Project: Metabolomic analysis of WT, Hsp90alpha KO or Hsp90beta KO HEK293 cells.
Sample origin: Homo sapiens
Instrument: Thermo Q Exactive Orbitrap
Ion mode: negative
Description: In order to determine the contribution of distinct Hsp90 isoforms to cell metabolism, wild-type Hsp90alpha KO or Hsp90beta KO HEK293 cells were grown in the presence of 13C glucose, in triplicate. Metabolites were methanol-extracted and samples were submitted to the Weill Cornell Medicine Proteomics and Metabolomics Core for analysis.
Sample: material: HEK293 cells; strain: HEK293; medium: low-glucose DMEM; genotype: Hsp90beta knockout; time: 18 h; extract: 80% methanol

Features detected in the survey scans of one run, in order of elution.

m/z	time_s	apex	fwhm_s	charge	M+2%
206.057	583	3.8e4	8	-	-
130.023	583	3.7e4	14	-	-
112.052	584	4.3e5	22	-	-
317.129	584	1.7e5	12	-	-
362.103	584	1.3e5	13	-	-
300.130	584	6.0e4	8	-	-
311.109	584	5.5e4	10	-	-
581.231	584	4.3e4	16	-	-
153.019	584	4.2e4	24	-	-
89.027	584	3.8e4	16	-	-
245.114	585	1.3e5	12	-	-
690.325	585	1.0e5	14	-	-
154.054	585	9.8e4	14	-	-
402.159	585	7.3e4	8	-	-
559.249	585	7.2e4	17	-	-
178.062	585	5.7e4	126	-	-
166.062	585	5.7e4	41	-	-
182.021	585	4.2e4	69	-	-
124.052	585	4.1e4	41	-	-
297.108	586	2.3e5	20	-	-
375.154	586	2.1e5	14	-	-
168.036	586	1.1e5	20	-	-
642.334	586	1.1e5	6	-	-
228.039	586	9.5e4	28	-	-
328.125	586	9.2e4	11	-	-
664.315	586	7.5e4	8	-	-
418.137	586	7.3e4	11	-	-
773.410	586	7.3e4	5	-	-
533.241	586	6.8e4	8	-	-
290.088	586	5.8e4	12	-	-
154.027	586	5.7e4	11	-	-
830.655	586	3.7e4	9	-	-
380.190	588	3.7e5	8	-	-
424.154	588	1.2e5	12	-	-
118.066	588	1.1e5	7	-	-
162.041	588	1.1e5	13	-	-
132.030	588	1.1e5	23	-	-
165.050	588	7.6e4	8	-	-
128.055	588	7.3e4	12	-	-
347.088	588	5.4e4	15	-	-
678.347	588	5.3e4	7	-	-
149.024	588	5.0e4	95	-	-
168.067	588	4.3e4	36	-	-
118.057	589	3.9e5	11	-	-
184.073	589	2.4e5	39	-	-
154.015	589	1.4e5	12	-	-
154.067	589	1.2e5	15	-	-
118.059	589	1.2e5	15	-	-
154.071	589	9.4e4	12	-	-
339.142	589	9.3e4	15	-	-
416.201	589	8.2e4	9	-	-
285.131	589	7.8e4	12	-	-
304.149	589	7.3e4	12	-	-
188.068	589	6.6e4	10	-	-
187.080	589	5.2e4	36	-	-
105.038	590	2.9e5	40	-	-
154.056	590	2.1e5	13	-	-
237.109	590	1.8e5	9	-	-
202.083	590	1.6e5	14	-	-
180.059	590	9.2e4	36	-	-
287.076	590	8.5e4	13	-	-
162.077	590	6.6e4	12	-	-
260.062	590	6.3e4	14	-	-
411.165	590	5.1e4	8	-	-
167.010	590	4.9e4	17	-	-
166.497	590	4.9e4	14	-	-
135.020	590	4.6e4	42	-	-
113.024	591	3.0e5	48	-	-
143.035	591	2.8e5	45	-	-
412.142	591	1.9e5	11	-	-
136.051	591	1.9e5	7	-	-
406.125	591	1.4e5	11	-	-
111.009	591	1.3e5	134	-	-
273.120	591	1.2e5	12	-	-
71.014	591	1.2e5	40	-	-
110.036	591	1.1e5	29	-	-
216.028	591	9.2e4	15	-	-
390.148	591	9.0e4	12	-	-
129.030	591	7.9e4	59	-	-
460.164	591	5.8e4	8	-	-
436.142	591	5.0e4	6	-	-
229.080	591	5.0e4	5	-	-
359.109	591	5.0e4	20	-	-
167.066	592	5.2e5	39	-	-
123.048	592	4.9e5	38	-	-
239.077	592	3.9e5	43	-	-
309.131	592	3.5e5	12	1	-
155.059	592	3.2e5	13	-	-
331.113	592	3.0e5	10	-	-
161.045	592	2.6e5	43	-	-
274.124	592	1.8e5	12	-	-
276.040	592	1.1e5	17	-	-
93.335	592	9.7e4	12	-	-
239.040	592	9.1e4	11	-	-
275.065	592	8.7e4	9	-	-
86.025	592	8.3e4	46	-	-
89.037	592	7.6e4	11	-	-
217.058	592	5.4e4	17	-	-
176.009	594	3.9e5	13	-	-
149.055	594	3.8e5	38	-	-
118.045	594	2.9e5	13	-	-
212.021	594	2.7e5	11	-	-
118.085	594	1.6e5	11	-	-
400.131	594	9.8e4	8	-	-
394.114	594	9.7e4	10	-	-
238.010	594	9.2e4	11	-	-
214.018	594	8.0e4	10	-	-
448.153	594	7.2e4	8	-	-
325.126	594	7.1e4	10	-	-
268.104	594	7.1e4	7	-	-
274.021	594	7.0e4	8	-	-
329.040	594	6.5e4	7	-	-
166.051	594	6.0e4	20	-	-
178.072	594	5.8e4	10	-	-
110.072	594	5.5e4	11	-	-
211.061	594	5.2e4	5	-	-
99.009	595	1.5e5	6	-	-
321.113	595	1.5e5	13	-	-
178.006	595	1.3e5	12	-	-
91.031	595	1.2e5	6	-	-
164.046	595	1.1e5	113	-	-
170.043	595	1.1e5	15	-	-
203.029	595	6.8e4	14	-	-
341.094	595	6.5e4	10	-	-
152.046	595	6.2e4	20	-	-
118.061	595	5.6e4	5	-	-
252.039	595	5.4e4	10	-	-
71.761	595	4.0e4	7	-	-
236.065	596	1.6e5	8	-	-
386.083	596	1.6e5	7	-	-
191.067	596	1.4e5	12	-	-
335.077	596	1.3e5	13	-	-
319.099	596	1.0e5	12	-	-
283.053	596	9.3e4	10	-	-
422.094	596	9.1e4	8	-	-
118.070	596	7.9e4	12	-	-
290.062	596	5.7e4	8	-	-
159.103	596	5.7e4	20	-	-
167.046	596	5.3e4	17	-	-
244.094	596	4.9e4	40	-	-
353.105	596	3.5e4	6	-	-
370.151	596	3.4e4	8	-	-
118.043	597	3.6e5	5	-	-
285.064	597	2.7e5	10	-	-
154.087	597	2.1e5	35	-	-
221.025	597	8.8e4	67	-	-
227.971	597	7.2e4	5	-	-
144.078	597	6.1e4	14	-	-
315.093	597	5.5e4	12	-	-
402.104	597	5.0e4	7	-	-
179.014	597	4.8e4	23	-	-
172.062	597	3.8e4	17	-	-
173.057	597	3.3e4	8	-	-
249.052	598	4.3e5	7	-	-
261.063	598	2.8e5	8	-	-
398.094	598	1.0e5	6	-	-
293.092	598	7.4e4	5	-	-
282.057	598	4.7e4	10	-	-
288.076	600	3.9e5	7	-	-
239.014	600	3.4e5	6	-	-
190.015	600	2.9e5	8	-	-
376.044	600	2.6e5	6	-	-
342.074	600	2.0e5	8	-	-
301.059	600	1.4e5	8	-	-
194.049	600	1.2e5	17	-	-
194.059	600	1.2e5	14	-	-
265.047	600	1.1e5	8	-	-
327.046	600	1.0e5	6	-	-
277.059	600	9.1e4	7	-	-
513.075	600	5.2e4	5	-	-
227.087	600	5.1e4	12	-	-
250.060	600	4.8e4	11	-	-
304.999	600	4.8e4	8	-	-
119.039	600	4.4e4	8	-	-
168.067	600	3.4e4	14	-	-
126.003	601	4.4e5	5	-	-
155.002	601	4.2e5	19	-	-
255.009	601	4.1e5	7	-	-
161.057	601	3.2e5	13	-	-
165.971	601	3.1e5	8	-	-
206.010	601	1.2e5	6	-	-
491.094	601	1.1e5	7	-	-
243.966	601	8.9e4	8	-	-
109.016	601	8.5e4	12	-	-
123.056	601	7.9e4	139	-	-
78.958	601	5.5e4	10	-	-
137.987	601	5.1e4	63	-	-
392.040	602	3.5e5	7	-	-
303.002	602	1.4e5	8	-	-
467.089	602	1.2e5	7	-	-
566.145	602	1.2e5	7	-	-
167.968	602	9.5e4	8	-	-
208.985	602	7.9e4	6	-	-
101.036	602	3.7e4	16	-	-
180.030	602	3.6e4	12	-	-
696.152	602	3.4e4	11	-	-
189.077	602	3.4e4	7	-	-
134.036	602	3.2e4	16	-	-
370.058	603	4.2e5	8	-	-
155.071	603	8.1e4	25	-	-
